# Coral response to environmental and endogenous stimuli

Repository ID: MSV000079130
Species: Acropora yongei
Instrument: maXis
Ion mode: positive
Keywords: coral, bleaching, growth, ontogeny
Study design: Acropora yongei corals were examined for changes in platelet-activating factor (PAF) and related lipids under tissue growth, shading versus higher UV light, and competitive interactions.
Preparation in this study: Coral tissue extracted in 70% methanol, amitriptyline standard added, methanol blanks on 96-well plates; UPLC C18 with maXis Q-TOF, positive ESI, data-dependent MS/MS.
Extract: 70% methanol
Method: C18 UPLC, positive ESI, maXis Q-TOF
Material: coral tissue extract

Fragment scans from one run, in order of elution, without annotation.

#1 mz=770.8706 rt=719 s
90.978   11,
158.961   18,
226.952   100,
294.938   21,
362.926   66,
391.920   12,
422.885   12,
430.913   41,
656.894   11,
685.447   12

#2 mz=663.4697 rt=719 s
189.059   18,
200.954   27,
226.950   42,
257.934   20,
495.269   79,
496.270   43,
551.330   100,
552.335   22,
607.383   50,
608.398   25

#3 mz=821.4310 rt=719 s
158.100   18,
161.108   26,
200.949   27,
216.923   28,
226.950   43,
284.918   21,
564.912   18,
580.922   18,
685.431   100,
686.441   63

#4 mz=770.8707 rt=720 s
158.961   29,
184.073   16,
226.952   100,
227.953   12,
294.938   36,
362.923   43,
364.933   10,
430.916   28,
524.834   11,
566.893   10

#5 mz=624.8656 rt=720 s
90.973   17,
135.001   19,
200.952   25,
216.922   35,
218.922   21,
226.952   100,
231.057   19,
267.153   20,
294.939   17,
340.365   18

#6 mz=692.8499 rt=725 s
226.949   100,
243.964   18,
352.897   30,
354.891   21,
362.925   27,
420.884   50,
423.164   17,
430.888   27,
488.863   23,
546.984   17

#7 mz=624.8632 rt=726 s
148.936   25,
158.962   43,
167.147   25,
216.925   57,
217.932   22,
226.950   100,
227.949   23,
280.886   21,
355.341   22,
410.850   22

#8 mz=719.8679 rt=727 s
132.986   15,
216.933   16,
226.952   100,
243.938   33,
265.971   17,
336.932   25,
355.225   17,
362.940   30,
378.913   19,
717.526   15

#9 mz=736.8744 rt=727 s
200.953   36,
226.949   100,
243.946   20,
294.938   26,
352.906   22,
362.922   30,
396.933   19,
430.918   31,
617.353   19,
634.866   20

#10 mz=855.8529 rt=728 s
158.966   22,
160.003   18,
226.953   100,
243.946   28,
277.166   18,
378.915   26,
379.918   35,
446.915   34,
447.904   30,
702.290   18

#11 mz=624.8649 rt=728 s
158.966   44,
200.956   70,
216.923   47,
218.922   20,
226.952   100,
227.963   23,
265.973   30,
267.185   20,
300.126   17,
339.121   20

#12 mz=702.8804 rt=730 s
158.962   11,
226.952   100,
226.992   5,
294.939   27,
343.119   4,
362.927   26,
363.921   8,
378.899   5,
430.914   17,
684.608   4

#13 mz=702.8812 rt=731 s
90.975   5,
158.964   22,
226.951   100,
228.963   5,
294.938   15,
362.926   24,
430.908   5,
489.394   4,
640.850   4,
685.644   4

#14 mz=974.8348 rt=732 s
158.967   36,
226.950   100,
294.936   24,
362.927   26,
430.913   78,
498.903   63,
566.882   27,
634.876   32,
635.927   20,
770.859   19

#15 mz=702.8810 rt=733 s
150.125   5,
158.964   15,
172.955   5,
226.159   5,
226.952   100,
227.953   7,
294.936   16,
296.938   8,
362.924   26,
430.914   10

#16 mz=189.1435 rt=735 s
134.097   100,
135.099   41,
147.110   16,
148.112   24,
149.119   91,
150.124   25,
159.088   15,
174.117   31,
175.140   16,
189.141   32

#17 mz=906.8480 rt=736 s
135.004   15,
158.966   28,
226.952   97,
265.961   27,
294.933   15,
362.923   62,
370.896   16,
430.913   100,
498.899   37,
566.887   20

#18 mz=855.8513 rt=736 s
158.965   28,
226.953   100,
228.969   18,
294.941   20,
362.931   30,
378.907   31,
404.915   24,
430.917   24,
446.902   26,
447.904   29

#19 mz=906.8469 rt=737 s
158.968   10,
226.952   67,
294.941   14,
362.925   42,
430.913   100,
498.906   23,
499.910   10,
566.892   27,
634.884   12,
838.855   11

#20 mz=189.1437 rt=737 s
91.053   11,
118.071   13,
121.076   11,
134.097   100,
135.102   18,
149.120   50,
150.121   13,
157.086   16,
172.116   11,
173.076   13

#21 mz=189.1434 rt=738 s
91.055   14,
107.054   13,
132.078   13,
134.096   100,
135.099   18,
136.104   13,
148.109   23,
149.120   61,
171.107   13,
174.125   24

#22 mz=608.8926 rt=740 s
135.007   16,
158.962   18,
185.042   14,
197.977   12,
200.953   100,
223.090   18,
226.954   28,
265.950   11,
277.153   11,
336.929   18

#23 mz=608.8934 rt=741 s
129.989   10,
158.966   9,
197.975   10,
200.952   100,
201.951   17,
203.104   11,
268.943   13,
310.934   10,
336.926   13,
588.014   12

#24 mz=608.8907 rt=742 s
132.987   13,
200.951   100,
226.950   27,
266.959   13,
277.138   13,
294.941   14,
313.175   13,
323.135   13,
336.918   34,
345.067   14

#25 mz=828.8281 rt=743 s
158.961   31,
200.954   24,
226.949   100,
265.957   21,
336.925   28,
352.892   22,
354.887   26,
362.921   58,
420.880   31,
430.912   44

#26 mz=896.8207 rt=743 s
226.952   100,
294.934   23,
362.923   23,
430.907   21,
488.867   20,
556.870   28,
624.858   33,
676.867   19,
828.819   21,
877.245   19

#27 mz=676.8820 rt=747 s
200.954   26,
226.950   41,
265.960   24,
270.977   31,
321.205   19,
336.925   63,
362.933   28,
404.915   100,
472.894   24,
540.896   29

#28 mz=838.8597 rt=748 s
226.952   100,
273.142   12,
294.940   22,
362.927   79,
430.913   88,
498.906   30,
566.887   21,
634.858   17,
698.793   12,
770.837   13

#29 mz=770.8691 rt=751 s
135.003   7,
184.074   7,
216.923   7,
226.951   100,
294.940   26,
362.924   31,
430.909   36,
431.905   9,
498.929   10,
515.952   7

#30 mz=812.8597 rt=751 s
150.127   100,
151.134   25,
158.962   21,
226.954   70,
362.924   24,
404.918   25,
430.907   23,
472.903   27,
540.882   55,
676.850   20

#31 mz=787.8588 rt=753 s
226.950   100,
310.928   31,
311.926   24,
336.921   25,
352.895   19,
378.919   20,
379.925   34,
447.915   30,
465.213   22,
472.902   26

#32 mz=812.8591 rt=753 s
150.127   31,
226.950   68,
336.930   33,
362.931   38,
404.913   45,
472.915   55,
498.883   26,
514.901   22,
540.878   100,
608.887   33

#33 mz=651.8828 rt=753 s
107.966   26,
135.006   18,
158.968   36,
200.950   28,
226.950   100,
242.926   24,
259.916   17,
276.927   17,
294.938   37,
404.936   17

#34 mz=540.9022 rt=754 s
129.987   19,
135.003   27,
158.964   15,
200.949   100,
209.114   14,
226.953   26,
228.957   14,
267.056   14,
268.936   15,
493.273   14

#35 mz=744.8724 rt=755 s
158.965   15,
200.951   58,
200.980   19,
226.954   36,
265.963   24,
336.925   100,
362.930   16,
404.913   23,
472.906   46,
514.911   21

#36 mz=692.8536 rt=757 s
158.964   24,
200.954   34,
216.919   29,
218.923   19,
226.950   100,
233.001   16,
285.935   23,
294.945   25,
352.902   23,
404.903   18

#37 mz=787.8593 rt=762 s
158.961   32,
200.949   23,
226.954   100,
243.944   35,
362.924   47,
378.923   28,
447.900   39,
498.903   32,
515.881   23,
557.887   20

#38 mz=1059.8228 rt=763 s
158.962   18,
226.952   100,
242.924   25,
362.928   21,
430.918   21,
449.897   18,
583.866   25,
650.870   28,
651.862   29,
700.756   17

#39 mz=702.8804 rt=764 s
158.965   12,
170.863   4,
200.950   8,
219.052   4,
226.953   100,
294.940   10,
362.930   14,
430.918   9,
498.903   7,
558.478   4

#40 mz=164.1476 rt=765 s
65.994   5,
120.081   28,
121.089   6,
134.096   77,
135.105   100,
136.109   6,
146.098   6,
148.112   21,
149.119   17,
164.144   22

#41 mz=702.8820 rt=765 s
158.966   9,
202.956   5,
226.953   100,
227.972   6,
281.936   5,
294.940   22,
362.931   21,
389.233   5,
407.207   5,
430.918   5

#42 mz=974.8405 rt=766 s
226.954   80,
362.928   62,
430.915   100,
430.964   23,
432.921   35,
498.906   94,
566.892   36,
626.861   22,
634.879   69,
702.852   33

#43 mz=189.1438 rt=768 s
121.088   12,
134.097   100,
135.102   11,
145.089   12,
148.109   11,
149.121   55,
159.089   14,
160.111   12,
173.114   17,
175.119   14

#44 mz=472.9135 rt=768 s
129.986   19,
158.964   31,
200.955   100,
237.109   15,
265.964   16,
336.939   15,
362.958   14,
378.917   20,
435.151   20,
471.344   21

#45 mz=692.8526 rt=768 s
200.954   50,
216.923   48,
226.955   100,
270.985   17,
319.273   16,
352.903   25,
362.923   23,
385.276   20,
420.893   16,
546.852   21

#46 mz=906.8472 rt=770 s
226.953   89,
270.993   16,
294.942   23,
362.932   54,
430.918   100,
431.914   16,
498.902   38,
566.888   29,
634.877   24,
762.875   16

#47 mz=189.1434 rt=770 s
121.087   13,
133.092   13,
134.096   100,
135.102   13,
136.103   11,
149.121   76,
159.088   12,
160.114   24,
173.107   20,
175.111   12

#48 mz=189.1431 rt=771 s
118.966   18,
119.070   13,
132.079   16,
134.098   78,
135.099   16,
148.109   19,
149.120   100,
150.131   13,
174.119   21,
189.143   19

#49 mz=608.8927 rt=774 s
107.968   18,
195.102   18,
200.951   100,
226.950   58,
243.941   18,
265.969   18,
325.223   17,
336.941   23,
337.931   17,
406.883   18

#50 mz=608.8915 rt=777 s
158.967   16,
159.962   20,
200.951   100,
226.951   72,
336.929   89,
337.975   18,
369.896   16,
404.915   21,
607.256   15,
607.344   22

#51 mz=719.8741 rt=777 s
200.949   29,
216.927   18,
226.951   100,
227.952   26,
242.930   41,
243.942   19,
362.918   18,
447.896   22,
463.888   17,
692.802   18

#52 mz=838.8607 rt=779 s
158.964   16,
226.952   86,
294.940   28,
362.926   48,
430.916   100,
497.828   10,
498.907   18,
566.894   15,
634.885   13,
724.827   9

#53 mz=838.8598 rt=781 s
158.964   25,
200.952   17,
226.951   100,
294.940   18,
362.927   70,
430.912   81,
431.920   16,
498.903   22,
566.880   17,
702.845   13

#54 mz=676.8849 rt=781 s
158.964   14,
200.950   100,
226.951   26,
263.070   8,
270.991   8,
336.927   23,
337.265   8,
362.927   14,
404.914   8,
430.924   8

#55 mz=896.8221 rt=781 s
158.961   20,
226.953   100,
294.937   23,
352.893   18,
362.926   31,
422.895   21,
498.907   23,
540.866   22,
556.864   20,
559.966   17

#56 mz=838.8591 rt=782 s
158.967   14,
226.952   69,
294.939   19,
362.925   73,
363.926   11,
430.915   100,
431.916   10,
498.900   14,
566.888   18,
634.873   9

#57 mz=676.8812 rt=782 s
140.962   10,
195.113   9,
200.951   100,
201.951   9,
226.951   45,
265.961   12,
310.927   17,
336.928   45,
446.897   12,
498.927   10

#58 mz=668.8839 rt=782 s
158.964   33,
226.950   100,
271.919   18,
305.219   19,
336.936   30,
362.926   47,
379.946   23,
396.882   18,
430.912   70,
432.239   20

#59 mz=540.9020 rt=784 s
135.004   11,
135.008   12,
158.963   18,
200.951   100,
201.957   9,
206.891   9,
272.910   11,
310.926   16,
392.242   11,
421.837   10

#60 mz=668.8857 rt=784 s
200.951   27,
226.949   100,
227.959   27,
294.943   33,
336.929   24,
352.897   33,
362.921   54,
394.879   41,
430.912   50,
566.894   47

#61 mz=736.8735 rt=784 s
158.961   32,
172.047   14,
200.948   18,
226.953   100,
294.942   18,
362.925   17,
394.911   13,
433.944   14,
600.846   14,
702.857   19

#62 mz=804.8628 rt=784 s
150.130   16,
226.951   100,
362.929   25,
430.912   37,
498.896   39,
566.886   17,
598.847   27,
634.866   21,
668.821   19,
703.881   16

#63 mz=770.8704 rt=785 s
158.965   20,
184.078   18,
226.952   100,
294.943   21,
336.865   5,
362.927   68,
366.903   13,
430.915   39,
498.904   9,
702.884   7

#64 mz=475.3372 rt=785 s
109.969   36,
132.968   36,
153.077   38,
174.956   62,
200.955   100,
205.076   38,
226.952   37,
227.059   38,
270.983   46,
271.062   36

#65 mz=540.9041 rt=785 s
135.002   7,
200.953   100,
201.954   20,
208.941   8,
226.951   14,
309.131   11,
317.181   11,
403.827   7,
409.095   7,
538.816   10

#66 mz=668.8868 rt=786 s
226.953   100,
294.940   21,
326.895   21,
362.931   64,
394.884   20,
430.914   76,
462.880   32,
498.902   64,
566.890   33,
634.874   26

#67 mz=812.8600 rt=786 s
150.126   31,
158.963   27,
226.951   100,
294.947   24,
362.926   34,
404.912   34,
472.902   62,
540.886   86,
608.880   50,
676.873   30

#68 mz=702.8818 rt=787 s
90.976   2,
158.965   11,
226.955   100,
227.958   4,
294.942   11,
362.932   30,
363.935   2,
364.933   4,
430.920   16,
498.904   5

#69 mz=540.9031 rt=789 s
158.963   9,
173.091   6,
200.953   100,
201.955   10,
224.053   6,
226.954   14,
242.943   9,
285.171   9,
310.930   11,
402.175   7

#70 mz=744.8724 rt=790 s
158.966   30,
200.949   32,
226.950   71,
336.924   31,
362.927   27,
404.916   100,
430.910   25,
472.901   84,
474.893   22,
540.888   57

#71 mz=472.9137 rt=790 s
129.989   13,
131.069   14,
158.961   15,
200.953   100,
203.065   15,
226.952   15,
242.943   17,
272.172   17,
459.222   12,
471.336   17

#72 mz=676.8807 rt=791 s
158.965   20,
200.952   100,
226.954   34,
268.936   19,
336.929   37,
394.187   8,
404.921   13,
447.909   10,
514.897   10,
646.767   9

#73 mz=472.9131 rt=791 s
123.038   23,
135.000   31,
158.964   33,
200.953   100,
236.921   23,
266.982   22,
278.909   22,
279.877   25,
280.900   27,
380.879   23

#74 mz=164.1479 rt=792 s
107.066   14,
118.066   21,
120.079   22,
121.087   19,
133.087   16,
134.096   91,
135.104   100,
136.108   34,
148.116   35,
149.122   41

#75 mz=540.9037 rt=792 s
158.966   20,
188.105   14,
200.954   100,
211.101   13,
220.946   14,
226.963   17,
254.878   14,
386.378   13,
493.361   13,
539.368   17

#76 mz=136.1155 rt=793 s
103.050   7,
106.065   52,
107.069   10,
117.058   8,
118.062   10,
119.092   7,
120.080   79,
121.086   100,
122.089   16,
134.095   17

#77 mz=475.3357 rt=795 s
70.959   74,
125.061   59,
200.070   59,
232.937   100,
270.120   71,
302.946   81,
304.913   59,
372.299   97,
386.904   66,
472.742   93

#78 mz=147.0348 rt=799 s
105.072   16,
106.004   18,
107.077   17,
124.014   39,
131.059   17,
132.066   14,
132.082   17,
134.097   45,
135.103   100,
141.024   15

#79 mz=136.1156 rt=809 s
93.054   12,
93.067   31,
95.082   11,
97.954   14,
106.066   18,
120.080   44,
121.088   100,
122.093   10,
123.099   15,
134.097   26

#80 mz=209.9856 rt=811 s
120.923   21,
122.947   22,
136.925   19,
140.956   20,
150.959   34,
154.968   21,
158.970   100,
174.985   23,
176.980   56,
196.098   22
